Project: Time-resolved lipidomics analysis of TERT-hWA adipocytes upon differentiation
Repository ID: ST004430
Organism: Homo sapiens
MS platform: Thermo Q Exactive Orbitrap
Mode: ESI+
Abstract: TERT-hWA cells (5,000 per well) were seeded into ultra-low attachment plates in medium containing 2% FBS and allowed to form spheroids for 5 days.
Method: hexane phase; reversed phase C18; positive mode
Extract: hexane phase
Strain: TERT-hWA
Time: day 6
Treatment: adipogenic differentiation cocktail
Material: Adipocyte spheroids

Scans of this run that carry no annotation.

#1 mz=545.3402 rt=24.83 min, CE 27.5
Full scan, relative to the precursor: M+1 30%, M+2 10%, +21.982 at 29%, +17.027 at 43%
90.977  9, 97.007  8, 158.964  11, 232.911  10, 307.110  37, 363.173  100, 419.236  19, 423.231  27, 433.213  9, 479.295  9

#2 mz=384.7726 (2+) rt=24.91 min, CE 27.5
62.061  6, 65.658  25, 97.009  5, 102.092  100, 123.117  17, 202.108  8, 234.178  9, 284.186  8, 384.773  40, 585.376  29

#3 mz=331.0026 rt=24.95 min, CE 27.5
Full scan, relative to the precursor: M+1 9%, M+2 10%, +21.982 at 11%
80.949  14, 90.977  2, 98.985  100, 100.989  2, 159.042  26, 174.993  7, 176.990  11, 178.902  11, 215.084  2, 237.047  3

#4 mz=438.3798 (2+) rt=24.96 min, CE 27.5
80.949  19, 89.060  67, 90.977  13, 107.967  13, 133.086  98, 151.097  13, 158.964  14, 177.113  20, 216.923  25, 239.149  100

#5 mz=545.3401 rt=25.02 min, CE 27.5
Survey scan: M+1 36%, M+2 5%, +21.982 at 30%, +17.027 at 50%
90.977  12, 158.964  9, 232.911  9, 307.110  29, 363.172  100, 419.236  19, 423.230  27, 433.215  9, 479.293  7, 489.276  7

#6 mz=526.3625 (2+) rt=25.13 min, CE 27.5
89.060  31, 102.092  100, 123.117  10, 133.086  42, 177.113  14, 202.108  8, 327.202  21, 375.767  16, 526.363  54, 868.555  19

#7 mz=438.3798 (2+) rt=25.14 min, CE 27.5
66.419  18, 80.949  14, 89.060  70, 90.977  15, 133.086  100, 151.097  12, 177.112  17, 195.123  10, 216.923  17, 239.149  88

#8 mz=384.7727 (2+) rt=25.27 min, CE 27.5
62.061  8, 65.744  24, 97.008  7, 102.092  100, 123.117  21, 202.108  11, 234.178  6, 284.186  7, 384.773  47, 585.376  26

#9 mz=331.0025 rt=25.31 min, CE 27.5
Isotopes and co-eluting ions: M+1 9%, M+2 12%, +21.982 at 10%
80.949  13, 97.007  2, 98.985  100, 100.989  2, 159.021  3, 159.042  25, 174.993  7, 176.990  12, 178.902  10, 215.084  4

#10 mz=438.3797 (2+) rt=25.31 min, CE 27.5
66.532  13, 80.949  15, 89.060  72, 90.977  11, 133.086  100, 149.117  13, 151.097  12, 177.113  16, 216.923  17, 239.149  96

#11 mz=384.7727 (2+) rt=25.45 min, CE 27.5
62.061  5, 65.743  18, 97.006  5, 102.092  100, 123.117  17, 202.108  11, 234.178  8, 284.186  6, 384.773  40, 585.376  29

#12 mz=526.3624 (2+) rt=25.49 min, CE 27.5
89.060  29, 102.092  100, 123.117  8, 133.086  41, 177.112  12, 202.108  7, 327.202  16, 375.767  16, 526.362  50, 868.554  27

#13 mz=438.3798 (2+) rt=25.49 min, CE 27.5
66.533  18, 80.949  21, 89.060  67, 90.977  17, 107.967  11, 133.086  97, 158.964  17, 177.113  26, 216.923  21, 239.149  100

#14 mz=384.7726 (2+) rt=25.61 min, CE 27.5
62.061  7, 66.445  11, 102.092  100, 123.117  18, 202.108  7, 234.179  6, 284.186  7, 384.773  43, 585.376  37, 586.379  7

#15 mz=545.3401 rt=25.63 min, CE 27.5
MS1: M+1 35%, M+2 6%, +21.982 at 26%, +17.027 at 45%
66.084  10, 90.977  10, 158.964  9, 232.910  8, 307.110  32, 363.172  100, 419.235  21, 423.230  25, 433.214  12, 479.293  10

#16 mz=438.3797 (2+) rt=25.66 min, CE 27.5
65.673  11, 65.675  24, 80.949  19, 89.060  72, 90.977  14, 97.007  11, 133.086  94, 177.113  16, 216.923  15, 239.149  100

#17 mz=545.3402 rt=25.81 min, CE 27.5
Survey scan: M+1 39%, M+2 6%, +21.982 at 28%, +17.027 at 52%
90.977  8, 158.964  11, 232.911  10, 307.110  32, 363.172  100, 419.236  22, 423.231  30, 433.214  9, 479.293  8, 489.278  8

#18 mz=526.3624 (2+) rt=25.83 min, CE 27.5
89.060  30, 102.092  100, 123.117  11, 133.086  38, 177.113  11, 202.108  7, 327.202  14, 375.768  14, 526.362  48, 868.555  25

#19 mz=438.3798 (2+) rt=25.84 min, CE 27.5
65.979  21, 80.949  19, 89.060  61, 90.977  10, 107.967  10, 133.086  94, 151.097  10, 177.112  18, 216.923  14, 239.149  100

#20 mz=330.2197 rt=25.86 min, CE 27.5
80.949  6, 91.055  10, 97.007  6, 98.985  100, 159.021  15, 159.042  24, 176.990  5, 215.084  46, 271.147  9, 275.141  22

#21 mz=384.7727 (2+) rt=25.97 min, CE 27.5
62.061  6, 65.658  20, 102.092  100, 123.117  16, 202.108  8, 234.178  7, 284.186  8, 384.773  38, 585.376  27, 586.378  6

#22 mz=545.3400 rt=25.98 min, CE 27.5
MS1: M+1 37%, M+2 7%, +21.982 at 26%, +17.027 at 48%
66.088  11, 90.977  10, 158.964  9, 232.910  10, 251.048  9, 307.110  38, 363.172  100, 419.235  20, 423.230  18, 433.215  12

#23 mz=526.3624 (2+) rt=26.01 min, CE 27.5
89.060  26, 102.092  100, 123.117  10, 133.086  38, 177.113  10, 327.202  14, 334.728  8, 375.767  14, 526.362  44, 868.554  23

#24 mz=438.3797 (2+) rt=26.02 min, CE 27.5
66.532  15, 80.949  18, 89.060  70, 90.977  15, 107.967  12, 133.086  100, 151.097  11, 177.113  20, 216.923  21, 239.149  100

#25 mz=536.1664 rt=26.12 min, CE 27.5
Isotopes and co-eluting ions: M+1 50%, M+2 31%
91.058  14, 97.006  19, 149.045  11, 167.056  39, 281.052  13, 299.062  100, 341.109  15, 344.978  13, 359.029  13, 415.037  19

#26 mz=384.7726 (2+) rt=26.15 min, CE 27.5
62.061  11, 65.621  19, 102.092  100, 123.117  20, 202.108  12, 234.178  6, 284.186  7, 384.773  40, 585.376  30, 586.380  7

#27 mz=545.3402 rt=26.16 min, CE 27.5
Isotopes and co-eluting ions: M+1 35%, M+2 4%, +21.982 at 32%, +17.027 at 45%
90.977  8, 97.008  9, 158.964  8, 251.047  9, 307.110  33, 363.172  100, 419.235  19, 423.230  27, 433.214  8, 479.294  8

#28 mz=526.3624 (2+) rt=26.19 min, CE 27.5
89.060  27, 102.092  100, 123.117  11, 133.086  39, 177.113  10, 327.202  15, 334.728  10, 375.767  16, 526.362  38, 868.555  23

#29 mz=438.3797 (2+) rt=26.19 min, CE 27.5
66.532  12, 80.949  20, 89.060  69, 90.977  12, 107.967  11, 133.086  81, 149.118  11, 177.113  17, 216.923  20, 239.149  100

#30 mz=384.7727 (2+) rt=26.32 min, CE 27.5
65.657  9, 65.659  15, 102.092  100, 123.117  19, 202.108  8, 234.178  7, 284.186  8, 384.773  45, 585.376  30, 586.379  7

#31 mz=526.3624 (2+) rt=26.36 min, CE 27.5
89.060  28, 102.092  100, 123.117  11, 133.086  40, 177.112  11, 284.186  8, 327.202  16, 375.767  20, 526.362  50, 868.553  22

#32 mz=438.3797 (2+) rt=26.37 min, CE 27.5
65.802  24, 80.949  22, 89.060  74, 90.977  12, 107.967  10, 133.086  100, 158.964  11, 177.113  19, 216.923  19, 239.149  90

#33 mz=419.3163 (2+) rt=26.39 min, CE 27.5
66.418  7, 71.086  42, 85.102  23, 97.008  3, 107.050  100, 149.024  23, 149.060  17, 167.034  3, 191.071  3, 209.081  4

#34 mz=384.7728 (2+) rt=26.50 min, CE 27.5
62.061  9, 66.084  13, 81.071  6, 102.092  100, 123.117  20, 202.108  9, 234.178  7, 284.186  6, 384.772  45, 585.376  32

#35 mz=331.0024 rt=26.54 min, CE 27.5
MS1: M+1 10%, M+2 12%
80.949  18, 90.977  3, 98.985  100, 100.989  3, 159.042  28, 174.992  6, 176.990  11, 178.902  14, 215.084  4, 237.047  3

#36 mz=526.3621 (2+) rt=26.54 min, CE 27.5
89.060  25, 102.092  100, 123.117  10, 133.086  32, 177.112  10, 202.108  9, 327.201  13, 375.767  14, 526.362  35, 868.554  19

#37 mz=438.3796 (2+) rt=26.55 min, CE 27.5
65.715  31, 80.949  17, 89.060  60, 97.007  11, 107.967  11, 133.086  100, 151.097  10, 177.113  15, 216.923  16, 239.149  95

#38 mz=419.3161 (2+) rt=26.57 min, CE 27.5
66.418  7, 71.086  41, 85.102  23, 107.050  100, 121.065  4, 149.024  19, 149.060  16, 167.034  2, 191.070  3, 209.081  4

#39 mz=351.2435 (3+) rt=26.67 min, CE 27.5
102.092  100, 123.117  39, 193.139  87, 202.108  38, 234.178  15, 302.197  16, 334.728  31, 351.245  24, 434.781  26, 585.376  26

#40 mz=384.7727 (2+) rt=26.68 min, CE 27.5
65.742  17, 97.008  7, 102.092  100, 102.128  5, 123.117  17, 202.108  10, 234.178  6, 384.773  44, 585.376  31, 586.380  7

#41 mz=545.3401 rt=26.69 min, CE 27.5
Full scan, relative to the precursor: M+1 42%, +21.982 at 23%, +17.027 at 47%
90.977  7, 158.964  7, 232.910  7, 307.110  34, 363.173  100, 367.167  7, 419.235  19, 423.230  25, 433.215  11, 479.293  10

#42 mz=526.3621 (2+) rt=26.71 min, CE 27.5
89.060  22, 102.092  100, 123.117  11, 133.086  33, 177.113  8, 202.108  8, 327.202  13, 375.767  15, 526.362  38, 868.554  21

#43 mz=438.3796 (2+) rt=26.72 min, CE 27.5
66.365  14, 80.949  19, 89.060  62, 90.977  11, 133.086  99, 149.117  11, 177.112  23, 195.123  10, 216.923  12, 239.149  100

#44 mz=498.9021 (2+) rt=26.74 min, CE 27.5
89.060  5, 90.977  34, 97.007  7, 105.071  4, 133.086  8, 158.964  66, 222.248  2, 226.952  100, 360.868  2, 412.724  2

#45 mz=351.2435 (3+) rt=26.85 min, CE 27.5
102.092  100, 123.117  42, 193.139  75, 202.108  36, 234.178  15, 302.197  17, 334.728  25, 351.244  21, 434.781  20, 585.376  20

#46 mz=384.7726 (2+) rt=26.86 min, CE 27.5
62.061  7, 65.647  14, 97.008  6, 102.092  100, 123.117  17, 202.108  8, 234.178  8, 384.773  37, 585.376  31, 586.378  6

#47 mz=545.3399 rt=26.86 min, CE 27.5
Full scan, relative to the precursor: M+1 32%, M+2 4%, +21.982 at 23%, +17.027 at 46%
158.964  7, 251.047  6, 307.110  37, 363.172  100, 367.168  7, 419.235  20, 423.230  32, 433.215  11, 479.294  11, 489.277  7

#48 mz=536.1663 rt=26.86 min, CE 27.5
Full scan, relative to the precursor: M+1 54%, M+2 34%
91.058  14, 167.056  32, 209.103  13, 239.095  12, 281.051  11, 299.062  100, 341.110  17, 344.977  11, 359.029  14, 415.037  14

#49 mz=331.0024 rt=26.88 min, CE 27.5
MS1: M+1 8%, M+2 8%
80.949  20, 98.985  100, 100.989  3, 116.995  3, 159.042  23, 174.993  8, 176.990  14, 178.902  11, 215.084  3, 237.047  3

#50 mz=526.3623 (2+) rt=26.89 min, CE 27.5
89.060  24, 102.092  100, 123.117  11, 133.086  33, 177.112  10, 202.108  8, 327.202  13, 375.767  16, 526.362  43, 868.555  23

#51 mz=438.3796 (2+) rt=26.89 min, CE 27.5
66.365  13, 80.949  22, 89.060  69, 90.977  11, 107.967  11, 133.086  92, 151.097  13, 177.113  19, 216.923  14, 239.149  100

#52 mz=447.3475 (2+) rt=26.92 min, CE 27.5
66.417  38, 71.086  89, 85.102  100, 90.977  31, 149.024  96, 158.964  35, 167.034  34, 209.081  22, 226.952  32, 447.342  42

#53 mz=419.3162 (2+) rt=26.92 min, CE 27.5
66.417  6, 71.086  41, 85.102  24, 107.050  100, 121.065  5, 149.024  20, 149.060  18, 167.071  3, 191.071  3, 209.081  3

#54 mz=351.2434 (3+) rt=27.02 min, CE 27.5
102.092  100, 123.117  43, 193.139  92, 202.108  42, 234.178  14, 302.197  21, 334.728  28, 351.244  25, 434.781  24, 585.376  24

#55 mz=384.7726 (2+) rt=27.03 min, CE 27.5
62.061  8, 65.742  15, 102.092  100, 123.117  16, 202.108  9, 234.178  8, 284.186  8, 384.773  39, 585.376  30, 586.380  7

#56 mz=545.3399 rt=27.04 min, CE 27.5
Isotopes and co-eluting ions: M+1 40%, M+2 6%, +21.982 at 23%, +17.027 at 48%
97.006  7, 232.910  8, 307.110  35, 363.173  100, 367.167  7, 419.235  18, 423.230  28, 433.214  10, 479.294  7, 489.278  10

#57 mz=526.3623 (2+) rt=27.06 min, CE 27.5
89.060  20, 102.092  100, 123.117  11, 133.086  32, 177.113  10, 327.202  13, 375.767  17, 385.271  8, 526.363  48, 868.554  22

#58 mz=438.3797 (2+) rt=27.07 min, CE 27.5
65.977  23, 80.949  18, 89.060  62, 107.967  9, 133.086  96, 149.118  11, 151.097  10, 177.113  21, 216.923  13, 239.149  100

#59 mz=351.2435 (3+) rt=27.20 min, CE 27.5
102.092  100, 123.117  42, 193.139  81, 202.108  34, 234.178  17, 302.197  20, 334.728  25, 351.244  19, 434.781  25, 585.376  23

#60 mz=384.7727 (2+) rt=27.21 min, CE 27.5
62.061  9, 65.741  10, 81.071  7, 102.092  100, 123.117  17, 202.108  10, 234.178  9, 384.773  33, 585.376  25, 586.379  8

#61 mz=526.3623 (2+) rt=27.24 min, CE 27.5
89.060  24, 102.092  100, 123.117  11, 133.086  31, 177.113  11, 327.202  12, 334.728  7, 375.767  14, 526.362  48, 868.555  24

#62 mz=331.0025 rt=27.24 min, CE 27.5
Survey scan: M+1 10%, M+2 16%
80.949  18, 90.977  3, 98.985  100, 116.995  3, 159.042  25, 174.993  5, 176.990  12, 178.902  12, 215.084  2, 237.047  3

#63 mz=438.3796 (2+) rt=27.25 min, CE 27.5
66.364  11, 80.949  16, 89.060  59, 133.086  87, 149.118  10, 151.097  9, 177.113  17, 195.123  8, 216.923  11, 239.149  100

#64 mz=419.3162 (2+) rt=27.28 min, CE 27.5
66.417  4, 71.086  40, 85.102  24, 107.050  100, 121.065  4, 149.024  18, 149.060  16, 167.034  3, 191.071  3, 209.081  3

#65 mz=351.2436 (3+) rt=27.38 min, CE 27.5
102.092  100, 123.117  45, 193.139  92, 202.108  40, 234.178  15, 302.197  21, 334.728  33, 351.244  25, 434.781  26, 585.375  20

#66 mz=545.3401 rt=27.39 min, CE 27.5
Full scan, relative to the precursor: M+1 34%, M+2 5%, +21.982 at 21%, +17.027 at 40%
65.972  8, 65.974  7, 251.047  8, 307.110  34, 363.173  100, 419.235  16, 423.230  29, 433.215  9, 479.295  7, 489.276  7

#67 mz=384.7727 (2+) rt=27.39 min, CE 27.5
62.061  9, 65.659  19, 81.071  6, 102.092  100, 123.117  18, 202.108  8, 284.186  8, 384.773  46, 585.375  32, 586.379  9

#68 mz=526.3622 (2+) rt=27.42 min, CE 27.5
89.060  25, 102.092  100, 123.117  9, 133.086  31, 177.112  9, 202.108  9, 327.202  14, 375.767  17, 526.362  43, 868.554  25

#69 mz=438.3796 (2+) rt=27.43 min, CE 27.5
80.949  14, 89.060  70, 90.977  10, 133.086  100, 149.117  11, 151.097  10, 158.965  10, 177.112  17, 216.923  13, 239.149  98

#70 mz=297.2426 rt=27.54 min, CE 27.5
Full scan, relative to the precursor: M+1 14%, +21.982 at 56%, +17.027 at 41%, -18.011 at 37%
57.071  36, 81.071  57, 95.050  42, 95.086  73, 109.102  41, 121.102  40, 135.117  40, 183.138  50, 279.232  100, 297.240  53

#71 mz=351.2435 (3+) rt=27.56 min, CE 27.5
102.092  100, 123.117  43, 193.139  100, 202.108  38, 234.178  16, 302.197  24, 334.728  33, 351.244  26, 434.781  26, 585.376  23

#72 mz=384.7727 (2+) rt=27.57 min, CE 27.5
62.061  7, 65.658  13, 81.071  6, 102.092  100, 123.117  18, 202.108  11, 284.186  7, 384.773  31, 585.376  30, 586.380  6

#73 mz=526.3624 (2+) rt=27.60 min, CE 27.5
89.060  24, 102.092  100, 123.117  11, 133.086  37, 177.113  9, 202.108  7, 327.202  13, 375.767  11, 526.362  45, 868.554  22

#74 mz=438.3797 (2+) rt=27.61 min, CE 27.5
66.416  17, 80.949  16, 89.060  74, 90.977  10, 133.086  92, 149.118  9, 151.097  9, 177.113  21, 195.123  9, 239.149  100

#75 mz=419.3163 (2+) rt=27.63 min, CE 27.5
66.417  4, 71.086  45, 85.102  27, 107.050  100, 121.065  4, 149.024  20, 149.060  18, 167.034  3, 191.071  3, 209.081  3

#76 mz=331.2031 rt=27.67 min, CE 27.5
80.949  13, 98.985  100, 100.989  3, 116.995  2, 159.021  3, 159.042  27, 174.993  6, 176.990  12, 178.902  8, 215.084  3

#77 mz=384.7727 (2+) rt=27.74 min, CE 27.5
66.415  8, 81.071  7, 102.092  100, 123.117  18, 202.108  8, 234.178  8, 284.186  8, 384.773  42, 585.376  29, 586.380  9

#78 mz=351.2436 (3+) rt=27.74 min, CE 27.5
102.092  100, 123.117  40, 193.139  86, 202.108  32, 234.178  15, 302.197  17, 334.728  29, 351.244  20, 434.781  23, 585.375  21

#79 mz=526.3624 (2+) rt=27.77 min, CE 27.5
89.060  26, 102.092  100, 123.117  11, 133.086  40, 177.113  11, 284.186  9, 327.202  13, 375.768  12, 526.362  43, 868.554  22

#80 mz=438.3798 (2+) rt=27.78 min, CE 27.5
66.365  16, 80.949  15, 89.060  67, 133.086  100, 149.117  9, 151.097  9, 177.113  15, 195.123  6, 216.923  10, 239.149  92

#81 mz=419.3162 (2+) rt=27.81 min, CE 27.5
66.416  5, 71.086  39, 85.102  23, 107.050  100, 121.065  3, 149.024  16, 149.060  16, 167.034  3, 167.071  2, 209.082  4

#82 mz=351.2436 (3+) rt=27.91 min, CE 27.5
102.092  100, 123.117  36, 193.139  88, 202.108  36, 234.178  20, 302.197  22, 334.728  26, 351.245  25, 434.781  24, 585.375  27

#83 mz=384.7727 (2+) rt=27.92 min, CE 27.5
62.061  6, 65.647  21, 97.008  6, 102.092  100, 123.117  18, 202.108  11, 234.178  10, 284.187  7, 384.773  33, 585.376  32

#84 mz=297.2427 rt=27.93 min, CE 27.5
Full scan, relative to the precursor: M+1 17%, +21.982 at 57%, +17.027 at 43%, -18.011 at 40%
57.071  30, 81.071  34, 95.086  77, 109.102  67, 121.102  48, 135.117  40, 161.019  36, 183.138  50, 279.233  100, 297.240  65

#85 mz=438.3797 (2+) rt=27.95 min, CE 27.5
65.672  14, 65.674  18, 80.949  18, 89.060  63, 133.086  91, 151.097  12, 177.113  13, 195.123  12, 216.923  13, 239.149  100

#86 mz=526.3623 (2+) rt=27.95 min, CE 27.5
89.060  28, 102.092  100, 123.117  12, 133.086  42, 177.113  14, 202.107  8, 327.202  18, 375.768  12, 526.362  49, 868.554  21

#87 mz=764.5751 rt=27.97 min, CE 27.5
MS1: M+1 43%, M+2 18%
60.082  5, 97.007  6, 102.128  100

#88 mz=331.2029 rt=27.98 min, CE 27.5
80.949  13, 98.985  100, 100.989  3, 159.021  2, 159.042  25, 174.993  5, 176.990  11, 178.902  10, 215.084  3, 237.047  3

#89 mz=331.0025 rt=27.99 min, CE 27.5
80.949  19, 90.977  3, 98.985  100, 100.989  3, 159.021  3, 159.042  26, 174.993  6, 176.989  14, 178.902  14, 215.084  3

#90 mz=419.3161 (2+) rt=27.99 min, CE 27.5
66.020  9, 71.086  43, 85.102  24, 107.050  100, 121.065  4, 127.149  3, 149.024  20, 149.060  19, 191.071  3, 209.081  5

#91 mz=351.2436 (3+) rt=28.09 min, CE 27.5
102.092  100, 123.117  35, 193.139  74, 202.108  37, 234.178  15, 302.197  15, 334.728  27, 351.244  28, 434.781  19, 585.376  22

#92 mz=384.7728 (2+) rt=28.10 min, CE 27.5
62.061  7, 65.741  18, 102.092  100, 123.117  13, 202.108  9, 234.178  6, 284.186  6, 384.773  43, 585.376  30, 586.380  6

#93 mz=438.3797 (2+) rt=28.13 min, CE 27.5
66.363  15, 80.949  21, 89.060  70, 90.977  12, 133.086  90, 151.097  10, 177.113  14, 195.123  8, 216.923  11, 239.149  100

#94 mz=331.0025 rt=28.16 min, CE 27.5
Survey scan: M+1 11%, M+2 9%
80.949  17, 90.977  3, 98.985  100, 100.989  3, 116.995  3, 159.042  24, 164.923  3, 174.993  6, 176.990  12, 178.902  10

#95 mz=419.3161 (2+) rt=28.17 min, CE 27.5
66.020  8, 71.086  42, 85.102  25, 97.007  3, 107.050  100, 121.065  4, 149.024  18, 149.060  17, 167.034  3, 209.081  4

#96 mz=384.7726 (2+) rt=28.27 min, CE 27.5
62.061  8, 65.741  19, 102.092  100, 123.117  17, 202.108  9, 234.178  6, 284.186  9, 384.773  48, 585.376  31, 586.378  7

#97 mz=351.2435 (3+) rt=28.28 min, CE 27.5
102.092  100, 123.117  37, 193.139  84, 202.108  35, 234.178  16, 302.197  20, 334.728  25, 351.245  23, 434.781  18, 585.376  25

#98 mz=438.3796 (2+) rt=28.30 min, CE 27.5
66.041  23, 80.949  19, 89.060  67, 90.977  8, 107.967  9, 133.086  95, 151.097  10, 177.113  20, 216.923  16, 239.149  100

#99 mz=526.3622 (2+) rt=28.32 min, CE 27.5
89.060  31, 102.092  100, 123.117  12, 133.086  45, 177.113  14, 202.108  8, 327.202  17, 375.767  15, 526.362  41, 868.554  24

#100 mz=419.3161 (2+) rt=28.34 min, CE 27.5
66.414  5, 71.086  44, 85.102  27, 107.050  100, 121.065  5, 149.024  25, 149.060  19, 191.071  4, 209.081  6, 307.110  3
